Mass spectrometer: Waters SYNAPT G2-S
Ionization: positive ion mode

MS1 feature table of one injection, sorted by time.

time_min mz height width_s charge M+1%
22.62 762.5536 4.7e2 46 - -
22.62 679.4500 4.5e2 49 - -
22.70 701.4058 2.0e3 44 - -
22.70 311.2946 1.0e3 136 - -
22.70 786.5987 9.8e2 110 - -
22.70 813.6360 8.3e2 44 - -
22.70 789.5985 7.1e2 54 - -
22.70 143.0358 7.0e2 20 - -
22.70 327.0771 5.3e2 129 - -
22.70 732.5479 4.8e2 29 - -
22.70 358.0670 4.2e2 78 - -
22.76 815.6476 2.1e3 122 - -
22.76 341.3513 6.7e2 41 - -
22.76 760.5740 6.7e2 37 - -
22.76 357.2398 6.0e2 148 - -
22.76 351.1401 5.1e2 78 - -
22.76 495.2651 4.7e2 74 - -
22.84 708.1293 1.0e3 149 - -
22.84 459.2777 6.4e2 74 - -
22.84 517.3482 6.0e2 139 - -
22.84 459.3061 5.5e2 136 - -
22.84 570.5951 4.9e2 120 - -
22.84 218.1071 4.5e2 46 - -
22.84 804.6386 4.1e2 54 - -
22.90 831.6908 1.7e3 24 - -
22.90 252.1709 8.3e2 98 - -
22.90 773.5894 8.2e2 25 - -
22.90 655.3785 5.3e2 78 - -
22.90 250.0929 5.2e2 66 - -
22.90 812.5852 3.5e2 25 - -
22.90 641.5932 3.2e2 34 - -
22.98 837.2443 7.3e2 24 - -
22.98 693.1764 6.9e2 66 - -
22.98 732.5375 6.7e2 37 - -
22.98 814.6160 5.4e2 24 - -
22.98 389.2513 3.4e2 37 - -
23.04 347.1773 1.5e3 83 - -
23.04 782.1524 1.1e3 70 - -
23.04 430.3929 9.8e2 34 - -
23.04 776.5821 6.3e2 152 - -
23.04 359.2391 5.7e2 58 - -
23.04 371.0642 5.5e2 66 - -
23.04 400.9844 5.2e2 17 - -
23.04 237.1626 4.8e2 37 - -
23.04 363.3095 4.6e2 29 - -
23.04 439.1710 4.2e2 49 - -
23.10 787.6040 1.3e3 37 - -
23.10 841.6478 7.5e2 37 - -
23.10 759.5653 7.0e2 54 - -
23.10 355.2175 4.7e2 82 - -
23.10 260.7607 4.3e2 46 - -
23.10 119.0883 4.2e2 61 - -
23.10 706.4978 4.1e2 61 - -
23.10 356.6828 3.6e2 34 - -
23.18 813.6190 1.5e3 62 1 57
23.18 832.6900 1.2e3 74 - -
23.18 817.6762 1.1e3 70 - -
23.18 773.5779 7.9e2 136 - -
23.18 747.5435 6.3e2 58 - -
23.18 335.3414 6.2e2 41 - -
23.18 389.3945 5.9e2 44 - -
23.18 278.1090 5.1e2 32 - -
23.18 748.5535 5.1e2 58 - -
23.18 762.5718 4.8e2 42 - -
23.18 717.5217 4.4e2 58 - -
23.18 430.2431 4.4e2 32 - -
23.18 516.5398 4.2e2 94 - -
23.18 709.1288 4.1e2 29 - -
23.18 348.1554 4.0e2 49 - -
23.24 843.6638 1.2e3 66 - -
23.24 487.5095 9.5e2 17 - -
23.24 811.6031 6.5e2 58 - -
23.32 705.4889 8.1e2 25 - -
23.32 816.6618 7.9e2 70 - -
23.32 801.6237 7.6e2 34 - -
23.32 802.6353 6.4e2 144 - -
23.32 665.4558 6.3e2 103 - -
23.32 343.0148 5.5e2 41 - -
23.32 500.1549 5.3e2 49 - -
23.32 338.6880 4.7e2 49 - -
23.38 835.5890 8.4e2 193 - -
23.38 837.6117 8.1e2 34 - -
23.38 846.6770 7.6e2 58 - -
23.38 428.3720 6.7e2 44 - -
23.38 367.1551 6.7e2 164 - -
23.38 411.1803 6.6e2 37 - -
23.38 828.6533 6.3e2 25 - -
23.38 750.5580 5.6e2 32 - -
23.38 503.3032 5.3e2 36 - -
23.38 575.4951 4.9e2 42 - -
23.38 761.6073 4.6e2 29 - -
23.38 435.2501 4.3e2 61 - -
23.38 771.5616 3.7e2 36 - -
23.46 844.6719 1.2e3 66 - -
23.46 750.5172 7.1e2 37 - -
23.46 417.0347 6.6e2 251 - -
23.46 193.1700 5.9e2 94 - -
23.46 753.4776 5.7e2 58 - -
23.46 790.5961 5.4e2 148 - -
23.46 371.3273 4.5e2 29 - -
